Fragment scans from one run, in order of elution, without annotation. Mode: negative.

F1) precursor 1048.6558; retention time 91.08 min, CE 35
339.310	2
452.411	3
453.472	3
466.355	2
706.485	4
707.582	12
708.599	10
777.599	3
795.504	4
809.611	3
875.633	3
903.682	2
1013.585	11
1014.675	12
1031.609	98
1032.612	100

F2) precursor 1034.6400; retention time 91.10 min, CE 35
339.327	4
452.420	6
665.507	2
692.542	17
776.592	4
794.509	7
812.570	2
859.515	2
998.664	12
1016.551	100

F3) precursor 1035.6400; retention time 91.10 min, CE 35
339.256	4
452.339	8
453.385	2
665.644	2
692.520	21
693.534	10
776.546	3
777.595	2
794.583	8
795.516	3
812.484	3
859.565	3
998.619	11
999.696	8
1016.640	100
1017.605	68

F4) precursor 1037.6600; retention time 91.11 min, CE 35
339.309	5
452.379	7
453.452	3
665.520	2
694.584	16
695.555	7
776.451	3
794.527	2
1000.600	10
1001.716	7
1018.668	100
1019.607	55

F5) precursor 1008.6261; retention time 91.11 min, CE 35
339.269	4
452.365	2
678.512	17
776.476	4
845.595	4
889.643	6
928.579	7
946.658	51
964.649	45
972.572	12
990.656	100

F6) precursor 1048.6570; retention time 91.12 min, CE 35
339.317	4
452.393	6
453.385	2
706.517	19
707.560	10
776.519	5
794.541	5
795.519	2
804.500	2
808.594	3
873.576	2
1012.664	13
1013.716	8
1030.595	100
1031.598	66

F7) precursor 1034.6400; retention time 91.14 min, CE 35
339.322	4
452.429	5
692.549	16
776.565	3
794.479	7
812.680	2
998.612	11
1016.592	100

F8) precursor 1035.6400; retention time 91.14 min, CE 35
339.257	5
452.403	7
453.481	2
692.566	18
693.588	8
776.542	4
790.470	3
794.514	9
795.580	4
812.589	4
859.602	3
998.630	11
999.673	8
1016.585	100
1017.594	65

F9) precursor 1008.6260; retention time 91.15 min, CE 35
339.304	4
452.431	4
678.548	16
776.415	4
845.566	5
889.619	6
928.670	7
946.660	53
964.680	44
972.585	9
990.549	100

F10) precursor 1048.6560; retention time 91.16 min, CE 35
339.398	5
452.402	8
453.432	2
665.548	3
706.585	24
707.610	11
776.414	4
777.565	4
794.566	5
795.606	3
1012.637	13
1013.723	12
1030.639	100
1031.599	87

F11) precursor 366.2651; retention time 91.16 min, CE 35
279.324	3
292.309	12
318.325	8
336.291	100

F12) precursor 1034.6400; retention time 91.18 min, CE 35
339.250	3
452.429	6
665.525	3
692.557	18
776.548	4
794.622	11
812.559	4
859.603	2
998.656	12
1016.534	100

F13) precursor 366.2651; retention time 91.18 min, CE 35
279.337	2
336.329	100

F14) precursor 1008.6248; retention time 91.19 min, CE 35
339.333	4
452.514	3
678.552	15
776.457	3
782.549	2
845.625	4
889.583	6
928.664	8
946.659	50
964.579	46
972.633	11
989.982	7
990.600	100

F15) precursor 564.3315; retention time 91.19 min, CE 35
504.363	100

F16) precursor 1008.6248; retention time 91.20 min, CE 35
339.358	6
452.326	5
653.460	2
678.605	22
679.576	16
776.452	4
777.464	3
782.458	2
845.727	3
846.620	3
889.642	5
890.638	6
928.541	5
929.626	8
946.634	39
947.573	57
964.659	39
965.648	49
972.618	8
973.605	13
990.599	84
991.623	100

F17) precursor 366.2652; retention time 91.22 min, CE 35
279.292	2
304.355	9
336.308	100

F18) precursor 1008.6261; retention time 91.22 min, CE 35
339.260	6
452.462	4
678.584	18
679.555	13
776.551	4
777.533	3
782.457	3
845.555	3
846.669	5
889.634	6
890.656	4
928.814	7
929.626	5
946.649	38
947.580	47
964.602	43
965.616	48
972.607	9
973.577	13
990.609	89
991.589	100

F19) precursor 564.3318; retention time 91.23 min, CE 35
504.361	100

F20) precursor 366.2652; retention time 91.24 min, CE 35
279.306	3
292.347	11
304.381	10
318.297	7
319.376	5
336.323	100
337.283	50

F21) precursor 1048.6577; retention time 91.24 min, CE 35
339.328	4
452.359	5
453.345	4
666.567	2
706.651	5
707.516	13
708.668	12
776.517	3
777.570	3
794.495	3
795.425	3
805.398	2
1013.577	10
1014.700	12
1031.638	100
1032.633	98

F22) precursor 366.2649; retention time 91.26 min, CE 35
318.376	8
319.386	3
336.373	100
337.325	32

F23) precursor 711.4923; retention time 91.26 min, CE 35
222.182	6
240.149	12
340.354	6
354.304	4
385.358	5
451.392	4
453.435	100
495.340	63
513.440	27
564.552	8
667.522	5
675.517	21
692.829	2
693.545	47

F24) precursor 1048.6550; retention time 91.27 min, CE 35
339.296	4
452.407	4
453.365	3
665.477	2
706.522	3
707.578	10
708.571	14
776.503	3
777.493	3
794.541	2
795.494	3
1013.673	8
1014.627	15
1031.627	59
1032.609	100

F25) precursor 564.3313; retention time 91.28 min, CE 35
504.305	100

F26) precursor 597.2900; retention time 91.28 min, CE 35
222.933	43
224.035	15
241.092	81
242.092	29
243.039	5
259.100	6
279.268	25
280.338	37
281.335	8
286.337	20
287.349	4
299.289	65
300.318	54
301.301	4
314.989	100
316.111	67
317.167	17
333.136	13
334.109	6
416.319	7
578.514	41
579.578	12

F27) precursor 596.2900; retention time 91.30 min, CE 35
223.061	27
241.076	62
241.998	3
259.064	2
279.275	36
285.297	10
299.354	27
313.368	6
315.085	100
316.088	11
333.190	11
415.366	3
577.647	11

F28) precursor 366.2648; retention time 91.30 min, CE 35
318.379	8
336.345	100
337.325	39

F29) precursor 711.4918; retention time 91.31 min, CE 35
222.162	5
240.210	11
340.239	6
342.322	3
354.325	4
385.353	2
451.533	4
453.368	100
494.818	3
495.428	58
513.416	21
564.542	9
667.435	8
675.422	22
692.981	3
693.644	38

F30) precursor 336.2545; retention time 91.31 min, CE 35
96.901	2
168.093	4
219.950	4
251.077	3
273.248	4
275.198	4
279.209	2
292.299	100
319.266	18

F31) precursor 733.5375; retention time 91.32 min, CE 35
291.191	3
295.345	3
322.061	5
336.284	7
366.365	100
419.321	3
463.248	7
475.436	31
535.467	9
553.600	3
575.332	6
600.363	3
645.694	6
660.597	3
662.498	5
663.954	4
673.274	5
686.563	6
699.375	5
702.898	3
716.468	5
723.891	3

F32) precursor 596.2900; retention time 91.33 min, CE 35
222.970	27
240.997	58
242.118	3
259.068	3
279.272	27
280.306	6
285.292	14
299.210	18
300.269	2
313.334	7
315.067	100
316.150	7
333.196	12
415.302	2
577.513	8
578.602	4

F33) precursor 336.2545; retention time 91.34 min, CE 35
184.074	3
278.241	2
291.123	4
292.271	100
293.265	17
299.227	5
300.200	3
318.298	17

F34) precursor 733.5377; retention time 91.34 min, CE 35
269.148	5
279.108	4
292.974	3
327.234	4
336.284	14
366.422	100
405.360	7
406.477	3
431.245	3
463.493	3
475.447	20
477.408	3
535.314	10
572.421	4
672.531	12
673.563	6
686.399	3
687.435	5
688.296	11
689.853	6
711.823	5
715.418	11

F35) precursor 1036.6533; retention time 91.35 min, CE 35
339.235	7
452.432	7
678.649	4
692.663	2
693.668	4
694.640	10
696.467	3
792.542	3
794.301	3
795.484	5
796.599	3
813.637	3
999.694	4
1000.689	13
1017.752	37
1018.638	100

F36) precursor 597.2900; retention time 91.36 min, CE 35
186.961	2
223.014	37
223.931	12
225.138	2
241.119	62
242.059	23
243.070	4
259.178	3
279.318	20
280.347	28
285.187	15
286.201	14
299.286	11
313.297	5
315.041	100
316.061	50
317.155	22
333.071	10
334.250	7
553.337	2
578.503	15
579.540	8

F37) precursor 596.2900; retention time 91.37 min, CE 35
222.932	27
241.083	52
241.913	3
259.086	2
279.329	32
299.289	11
315.067	100
316.161	11
333.168	12
415.241	5
503.470	4
577.586	5

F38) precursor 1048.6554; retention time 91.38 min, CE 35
339.274	4
452.395	6
665.467	2
706.599	17
776.565	3
794.569	3
1012.587	14
1030.625	100

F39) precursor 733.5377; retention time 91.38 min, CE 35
269.237	6
318.289	6
327.335	5
336.384	10
366.264	100
367.236	3
405.140	4
423.286	5
433.344	3
450.477	3
455.285	3
463.400	9
475.507	20
535.314	10
668.550	5
673.611	3
686.545	3
687.727	3
688.515	3
689.510	4
714.322	8
715.049	3

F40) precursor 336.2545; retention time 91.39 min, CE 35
207.065	3
275.941	3
291.315	13
292.335	100
293.290	8
308.159	3
317.188	5
318.364	18
319.275	3

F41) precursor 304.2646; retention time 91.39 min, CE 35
235.251	3
261.252	100

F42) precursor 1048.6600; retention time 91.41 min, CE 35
339.359	4
452.406	6
706.520	18
776.580	3
794.491	3
873.724	2
1012.593	11
1030.630	100

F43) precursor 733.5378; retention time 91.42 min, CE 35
215.270	3
255.219	3
277.223	3
280.298	3
286.281	3
318.027	2
336.214	7
366.333	100
367.354	15
389.023	3
405.242	9
421.320	4
463.269	3
475.388	10
535.360	3
601.107	3
674.384	30
688.309	3
703.315	3
715.464	4
716.461	22
718.547	2

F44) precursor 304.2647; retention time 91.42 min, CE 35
261.260	100
277.317	2

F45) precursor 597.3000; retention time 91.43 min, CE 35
223.045	40
224.068	13
225.076	8
241.010	83
242.048	26
242.931	7
259.147	3
279.308	18
280.310	34
285.308	9
286.203	9
300.328	13
315.095	100
316.176	55
317.174	16
333.092	10
334.236	7
434.346	3
504.422	3
567.703	2
578.470	10
579.409	5

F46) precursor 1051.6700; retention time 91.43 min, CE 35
339.281	4
452.328	6
453.401	3
707.736	2
708.599	18
709.665	8
776.485	2
875.709	2
1014.650	11
1015.617	8
1032.660	100
1033.619	63

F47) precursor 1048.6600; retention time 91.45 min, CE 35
339.347	4
452.351	5
706.494	18
776.508	3
794.573	3
873.749	2
1012.573	12
1030.616	100

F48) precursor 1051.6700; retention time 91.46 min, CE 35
339.303	4
452.361	6
453.432	3
707.897	4
708.599	13
709.667	15
776.462	3
777.656	2
795.529	2
875.578	2
1014.648	9
1015.609	14
1032.614	86
1033.635	100

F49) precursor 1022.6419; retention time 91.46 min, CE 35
339.276	7
452.368	11
678.558	8
680.589	5
696.527	6
776.428	3
794.596	2
820.496	3
986.646	17
1004.571	100

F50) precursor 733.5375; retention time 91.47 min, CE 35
269.333	22
277.290	39
363.411	7
366.415	100
367.383	27
385.474	7
405.427	25
423.021	10
463.312	17
475.218	8
481.160	14
584.462	7
618.249	6
646.403	10
671.762	10
674.354	24
675.527	9
688.340	11
697.605	9
698.453	11
700.324	7
716.224	19

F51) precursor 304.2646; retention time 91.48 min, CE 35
235.364	3
261.278	100

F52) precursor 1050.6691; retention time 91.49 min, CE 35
339.229	6
452.424	6
453.469	2
665.513	4
708.633	21
709.607	9
776.478	3
794.447	3
875.624	3
1014.647	13
1015.661	11
1032.622	100
1033.615	71

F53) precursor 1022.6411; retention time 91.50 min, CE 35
339.321	8
452.357	14
678.554	8
680.418	5
696.612	8
776.567	3
794.510	4
820.580	3
986.036	2
986.715	16
1003.849	9
1004.628	100

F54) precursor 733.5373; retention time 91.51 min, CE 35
318.254	6
366.326	100
367.331	44
405.391	13
423.236	21
450.503	5
463.266	7
464.445	12
481.503	6
497.030	4
535.423	6
617.320	4
618.654	7
674.309	33
687.587	5
688.500	8
689.754	7
690.373	4
692.519	6
698.411	4
715.497	6
724.467	8

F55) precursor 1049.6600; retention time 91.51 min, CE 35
339.230	4
452.389	6
453.347	2
665.458	3
706.582	19
707.554	12
776.650	3
777.586	2
794.513	4
795.635	4
804.250	3
873.619	2
1012.582	11
1013.638	13
1030.637	79
1031.572	100

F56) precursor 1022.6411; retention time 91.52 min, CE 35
321.394	2
339.329	12
340.390	3
452.399	17
453.376	8
678.547	7
679.543	4
680.510	4
681.522	4
696.530	8
697.533	8
778.528	2
794.517	3
795.488	3
820.638	3
891.643	2
986.520	12
987.665	20
1004.597	76
1005.591	100

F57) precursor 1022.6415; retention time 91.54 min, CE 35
339.362	8
452.373	14
678.670	7
680.545	4
696.532	8
776.485	2
794.606	3
820.444	3
986.632	14
1004.569	100

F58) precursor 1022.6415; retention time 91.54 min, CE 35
339.237	11
340.303	3
452.336	16
453.370	6
678.526	6
679.555	5
680.520	5
681.530	4
696.532	12
697.628	5
776.526	3
794.515	3
820.522	4
821.406	2
986.710	13
987.701	17
1004.594	73
1005.613	100

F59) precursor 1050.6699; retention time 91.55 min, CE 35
339.303	3
452.344	4
453.372	4
708.630	7
709.584	15
710.614	6
777.567	2
795.670	3
807.537	2
877.592	2
1015.683	10
1016.705	9
1033.650	100
1034.710	77

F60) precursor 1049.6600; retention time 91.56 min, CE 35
339.345	5
452.314	8
453.370	2
683.572	2
706.516	23
707.566	12
776.516	4
777.465	4
794.558	5
804.415	3
808.574	6
826.507	2
873.687	2
874.686	2
917.688	2
1004.639	2
1012.545	13
1013.665	11
1030.614	100
1031.608	90

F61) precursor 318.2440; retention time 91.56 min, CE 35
137.977	2
151.839	12
165.024	3
167.998	5
180.168	4
182.152	2
194.163	3
196.126	4
206.131	5
212.142	2
254.251	2
259.305	5
260.952	4
273.299	3
274.341	34
287.257	7
289.034	8
290.342	100
300.317	67
301.372	49

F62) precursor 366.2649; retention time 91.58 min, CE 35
279.367	3
292.318	11
304.418	9
318.308	8
336.305	100

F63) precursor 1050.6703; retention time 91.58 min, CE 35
339.263	3
452.386	3
453.430	3
708.523	6
709.609	12
710.597	3
777.527	3
795.557	2
1015.708	12
1016.743	4
1033.654	100
1034.732	33

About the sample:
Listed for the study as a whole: food metagenome, blank sample
Mass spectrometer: LTQ-FT (Thermo Fisher Scientific)
Sample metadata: organism: food metagenome; food: Natto
Study: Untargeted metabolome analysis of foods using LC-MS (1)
